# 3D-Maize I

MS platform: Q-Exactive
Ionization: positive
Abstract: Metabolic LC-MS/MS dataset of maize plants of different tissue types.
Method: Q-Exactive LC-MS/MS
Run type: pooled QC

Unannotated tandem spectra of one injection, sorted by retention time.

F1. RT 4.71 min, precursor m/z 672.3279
268.097 100
269.100 20
286.107 60
287.110 11
314.138 48
315.142 11

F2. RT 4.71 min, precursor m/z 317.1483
113.060 26
268.097 10
269.100 24
270.102 100
271.105 21
286.107 7
287.110 15
288.113 66
289.116 14

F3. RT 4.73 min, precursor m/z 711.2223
316.085 17
334.096 8
370.060 6
398.091 100
399.094 23
416.101 43
417.105 10

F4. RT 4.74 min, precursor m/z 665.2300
336.121 22
352.093 100
353.097 22
354.101 6

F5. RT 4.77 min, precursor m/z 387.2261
75.101 4
155.070 15
173.081 5
268.097 100
269.100 20
286.107 70
287.111 14
314.138 18
315.142 6

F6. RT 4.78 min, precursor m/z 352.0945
268.097 35
286.108 16
305.081 14
314.086 23
316.086 16
319.096 33
328.102 32
333.112 100
334.099 9
336.125 6
342.078 4
342.117 82

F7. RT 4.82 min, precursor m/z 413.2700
83.086 6
87.045 6
90.978 5
91.064 4
101.072 8
102.129 11
188.093 6
263.133 5
268.096 37
286.112 25
301.145 23
326.052 6
345.167 7
369.091 6
370.081 34
413.266 100

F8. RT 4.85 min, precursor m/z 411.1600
75.957 2
148.116 2
157.940 2
188.094 2
198.891 2
301.146 3
411.162 100

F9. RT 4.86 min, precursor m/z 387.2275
155.070 40
173.081 11
217.110 6
268.097 100
269.100 23
286.107 64
287.110 14
314.139 18

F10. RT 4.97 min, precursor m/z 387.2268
83.050 4
87.045 5
111.046 12
155.070 72
173.081 23
217.111 12
268.096 100
269.100 19
286.079 4
286.113 65
287.114 10
314.139 20

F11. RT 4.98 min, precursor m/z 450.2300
111.046 12
155.070 100
156.075 7
173.081 18
217.107 21
389.186 9
433.207 93
434.212 22

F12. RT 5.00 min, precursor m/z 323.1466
85.103 2
95.023 2
95.087 2
109.102 2
161.084 1
173.083 3
217.110 7
251.126 13
289.221 2
323.147 100

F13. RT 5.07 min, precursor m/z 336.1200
308.088 3
336.120 100

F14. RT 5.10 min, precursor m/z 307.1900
81.071 2
90.978 2
93.071 3
95.087 1
107.087 1
109.102 2
111.045 1
113.098 2
123.118 2
133.066 1
163.113 1
171.032 1
172.099 2
243.071 2
261.159 2
261.187 13
263.099 6
263.167 6
263.204 3
286.114 6
289.216 1
307.188 100

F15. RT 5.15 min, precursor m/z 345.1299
81.071 38
83.087 13
87.045 30
90.978 15
95.087 39
97.103 19
99.082 12
109.103 38
121.103 37
123.118 16
135.118 32
149.025 52
237.187 14
237.223 16
245.082 16
253.161 12
265.189 13
265.221 100
283.232 90
299.130 80
299.167 15
299.201 15

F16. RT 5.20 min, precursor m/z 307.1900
81.071 3
83.087 2
85.066 2
87.045 2
95.087 6
98.985 12
101.061 3
105.071 2
109.102 3
119.087 3
121.103 6
133.102 2
172.098 2
186.114 2
193.124 3
261.188 8
261.224 2
289.185 2
289.220 6
291.202 2
291.237 7
307.189 100

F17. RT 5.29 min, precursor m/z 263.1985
79.055 13
81.071 36
85.066 20
87.045 30
93.071 12
95.087 51
107.087 30
109.103 33
119.087 11
121.103 25
123.118 21
133.102 20
135.119 28
147.119 13
151.113 19
158.083 100
165.129 12
172.099 12
217.161 12
217.197 12
229.197 12
245.194 22

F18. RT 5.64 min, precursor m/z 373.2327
90.977 62
95.087 4
109.102 4
309.278 7
310.288 4
311.258 4
327.191 5
327.227 100
328.230 22
373.238 29

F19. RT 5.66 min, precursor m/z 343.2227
81.071 6
83.087 6
87.046 4
89.061 4
90.977 9
95.086 9
97.103 4
105.035 4
109.103 6
121.103 4
123.118 4
133.087 4
135.119 4
147.118 2
151.089 5
163.078 5
263.239 3
281.247 10
299.200 3
307.263 9
308.272 4
343.223 100

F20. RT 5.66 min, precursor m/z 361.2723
81.071 6
83.087 2
90.977 14
93.071 2
95.087 7
97.102 2
109.103 3
123.082 2
126.160 1
133.103 2
135.118 2
145.102 1
151.150 1
158.966 7
183.034 1
185.083 2
234.874 1
317.214 3
317.251 8
321.246 7
345.157 2
361.272 100

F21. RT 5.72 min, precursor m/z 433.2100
83.050 4
89.061 11
111.046 15
155.070 100
156.076 9
173.083 21
217.107 16
389.188 8
433.207 45

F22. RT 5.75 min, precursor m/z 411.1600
81.071 10
83.087 4
85.078 3
89.061 2
93.071 3
95.087 12
97.102 3
103.040 6
107.087 3
109.103 8
121.102 4
123.118 7
135.118 4
137.134 3
155.145 7
185.154 11
343.228 3
349.317 8
371.258 2
375.330 4
395.359 8
411.162 100

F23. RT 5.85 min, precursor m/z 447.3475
79.055 2
81.071 3
82.990 2
83.087 7
85.077 3
85.102 2
87.045 4
87.093 2
89.061 2
95.087 8
97.102 4
109.103 8
111.118 2
147.068 2
224.861 2
327.182 2
341.310 2
384.334 3
401.346 11
402.348 2
403.318 12
447.345 100

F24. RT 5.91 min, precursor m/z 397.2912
81.071 7
83.087 8
85.077 8
85.102 3
95.087 9
97.103 7
109.103 7
111.118 2
121.103 3
123.118 4
135.118 2
137.134 2
149.135 3
175.018 9
263.239 2
286.113 2
363.326 30
364.335 2
379.324 2
381.337 3
381.380 2
397.292 100

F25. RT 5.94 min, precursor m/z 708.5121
327.083 9
383.141 24
384.151 7
439.202 54
440.206 18
495.265 100
496.269 42
497.283 6
551.328 43
552.332 20
553.350 6
607.391 37
608.392 26
663.455 29
664.455 20

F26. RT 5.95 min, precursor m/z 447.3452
81.071 4
89.061 4
95.087 4
109.102 4
121.161 3
123.082 3
401.342 8
402.346 3
403.323 4
406.881 3
447.344 100

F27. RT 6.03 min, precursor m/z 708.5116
85.077 7
327.076 10
383.140 25
384.150 6
439.203 48
440.206 19
495.199 5
495.266 100
496.269 44
497.283 6
551.328 50
552.332 23
607.391 53
608.393 26
609.412 6
663.454 41
664.456 27

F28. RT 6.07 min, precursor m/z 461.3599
81.071 4
85.077 2
95.087 3
97.102 1
109.103 2
121.103 1
147.049 2
159.904 1
223.066 2
235.055 2
236.057 2
292.123 1
299.067 1
337.187 2
348.184 3
349.187 2
357.208 9
375.227 5
415.361 6
416.363 2
417.338 2
461.360 100

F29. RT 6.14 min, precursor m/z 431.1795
83.051 3
89.061 3
111.044 5
127.076 2
133.088 2
155.070 39
173.081 11
217.110 8
389.180 6
415.154 2
431.179 100

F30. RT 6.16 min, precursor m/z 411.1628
81.071 12
83.086 6
85.103 4
95.087 13
97.102 8
103.040 2
107.087 2
109.103 10
111.118 4
121.102 3
123.118 8
135.118 3
152.873 2
155.145 2
165.166 3
185.156 5
377.345 5
395.395 4
411.162 100

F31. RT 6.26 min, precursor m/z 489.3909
81.071 5
85.077 5
87.045 4
95.086 6
123.108 5
215.859 5
291.697 5
489.393 100

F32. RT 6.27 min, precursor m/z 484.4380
75.040 6
75.954 6
81.071 38
83.087 34
85.077 7
85.102 9
89.061 10
95.087 47
97.103 44
109.101 44
111.118 10
121.103 8
123.118 10
137.098 6
137.134 8
161.134 7
403.400 7
421.404 100
422.413 32

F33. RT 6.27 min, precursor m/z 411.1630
81.071 8
83.087 7
85.077 2
85.102 3
89.061 2
95.086 12
97.103 8
109.103 7
111.118 3
121.103 2
123.119 8
137.134 2
149.134 2
155.145 3
177.166 2
179.182 2
185.156 6
191.180 2
224.223 2
377.348 3
395.389 27
411.162 100

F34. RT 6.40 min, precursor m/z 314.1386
103.077 4
268.070 5
268.097 100
269.100 20
279.235 4
286.107 67
287.111 16

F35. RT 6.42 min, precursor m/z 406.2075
81.071 23
83.087 9
85.066 9
85.077 6
85.102 5
95.087 29
97.102 18
98.917 6
99.082 6
109.103 21
111.118 8
123.118 6
127.113 5
135.118 8
147.119 6
155.070 98
156.076 6
173.084 32
217.092 6
217.111 21
389.180 100
390.189 19

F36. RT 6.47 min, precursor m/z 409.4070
81.071 45
83.087 57
85.066 12
85.077 17
85.102 27
89.061 14
95.086 67
97.103 55
107.087 12
109.103 53
111.118 34
112.088 11
121.103 11
123.118 31
135.119 10
150.860 8
299.710 9
355.653 9
391.364 18
409.405 100

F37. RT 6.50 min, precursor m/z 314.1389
95.087 5
103.077 7
268.070 5
268.097 100
269.104 20
279.237 9
286.078 4
286.107 75
287.111 17
297.284 6

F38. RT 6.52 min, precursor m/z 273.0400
87.045 50
101.061 5
121.967 4
123.983 6
146.998 46
148.998 13
150.105 15
151.108 4
165.008 100
166.014 5
167.007 34
174.009 96
176.007 30
200.130 4
211.171 5
214.147 14
227.892 5

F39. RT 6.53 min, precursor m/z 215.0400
87.046 7
110.073 5
122.073 7
122.963 5
130.967 11
132.057 7
133.065 7
134.073 15
155.070 14
173.084 26
174.092 18
175.098 14
176.108 5
192.004 20
192.022 100
193.009 4
193.025 8
194.017 34
215.038 10

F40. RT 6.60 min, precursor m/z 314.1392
95.087 5
103.077 6
149.061 5
167.009 5
268.070 6
268.097 100
269.100 23
279.236 5
286.107 72
287.116 11
297.285 10

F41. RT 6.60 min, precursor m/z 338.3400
81.071 26
83.087 75
85.066 13
85.102 17
86.061 15
87.045 54
93.071 18
95.086 19
97.103 81
107.031 14
107.087 17
109.103 59
111.118 19
121.102 29
123.118 23
149.133 18
151.150 18
163.149 16
297.747 13
321.285 18
321.318 16
338.342 100

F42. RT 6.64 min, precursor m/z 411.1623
81.071 4
83.087 3
85.077 3
87.045 11
87.093 3
89.060 2
95.086 6
97.103 5
106.066 3
123.118 2
131.114 2
148.984 3
185.156 4
188.094 11
343.226 4
345.171 10
365.040 2
395.397 3
411.162 100

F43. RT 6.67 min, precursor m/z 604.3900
87.045 37
121.066 17
163.077 7
177.128 100
178.133 14
207.102 64
208.107 5
263.164 75
264.172 16

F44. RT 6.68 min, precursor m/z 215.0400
87.045 8
120.988 14
130.967 19
134.073 11
148.982 24
155.072 10
172.078 8
173.082 27
174.090 12
175.097 13
192.004 22
192.022 100
193.007 15
193.025 8
194.017 38
215.039 8

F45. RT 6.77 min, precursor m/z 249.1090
81.071 29
87.045 100
90.978 23
101.061 23
137.083 71
161.085 83
175.797 21
179.094 36
242.945 24
249.111 71

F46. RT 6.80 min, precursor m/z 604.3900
87.045 38
121.066 14
163.077 4
177.130 100
178.133 11
207.102 59
208.107 6
219.140 7
263.164 54
264.170 8

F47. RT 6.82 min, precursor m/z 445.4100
75.901 4
79.894 4
81.913 3
87.045 4
109.102 5
167.998 5
262.254 4
298.340 4
384.238 4
445.404 100

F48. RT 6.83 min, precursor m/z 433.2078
83.050 8
111.046 14
127.077 5
155.070 100
156.074 12
163.000 12
173.081 19
217.111 19
389.187 6
433.207 37

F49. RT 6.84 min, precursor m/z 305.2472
90.977 9
95.087 14
107.086 8
109.102 11
170.967 12
173.135 7
201.149 8
201.166 16
226.940 8
245.065 11
254.818 9
269.229 14
287.241 36
288.244 11
305.251 100

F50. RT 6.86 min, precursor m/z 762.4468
83.087 9
95.017 7
101.096 48
147.049 6
200.776 7
289.219 100
290.224 10

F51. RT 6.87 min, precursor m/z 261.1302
84.072 2
85.066 3
87.045 14
90.978 6
98.073 3
101.061 4
118.117 2
121.968 3
155.072 5
165.009 2
173.084 4
186.116 5
201.016 3
201.132 3
220.129 3
261.131 100

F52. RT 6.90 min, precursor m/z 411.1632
87.045 3
90.978 3
95.087 2
123.863 1
133.114 1
148.984 3
188.094 2
286.852 2
342.713 2
343.221 12
344.230 2
345.170 5
377.345 2
395.396 2
411.162 100

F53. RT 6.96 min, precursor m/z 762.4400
83.086 26
95.017 20
101.097 57
147.048 4
217.128 6
289.219 100
290.227 23
298.966 5
515.126 4
606.724 5
717.536 6

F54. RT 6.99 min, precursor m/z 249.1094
87.045 21
90.978 25
111.093 14
121.968 20
137.084 32
161.084 62
179.094 33
205.143 15
249.113 100

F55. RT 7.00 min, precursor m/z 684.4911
83.087 10
90.978 6
91.059 12
95.017 18
101.097 48
147.048 4
167.057 4
171.016 4
172.138 4
189.134 5
217.128 5
239.098 5
289.219 100
290.227 18
299.066 5
359.034 17
360.036 4
376.181 5
429.094 7

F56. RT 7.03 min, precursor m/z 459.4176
89.061 4
90.978 5
95.086 3
105.071 3
111.944 3
133.088 4
145.102 2
244.877 2
347.180 3
459.419 100

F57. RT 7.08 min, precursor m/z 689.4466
97.879 3
286.686 4
314.019 4
593.041 4
616.131 4
689.443 100

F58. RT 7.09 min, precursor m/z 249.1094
87.045 71
90.978 23
115.077 19
124.089 18
137.084 21
161.084 35
179.094 36
221.997 24
249.112 100

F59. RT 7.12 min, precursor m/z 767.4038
145.964 5
159.942 6
245.076 5
394.838 6
767.407 100

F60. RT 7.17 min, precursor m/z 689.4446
89.095 2
97.092 2
611.794 3
689.445 100
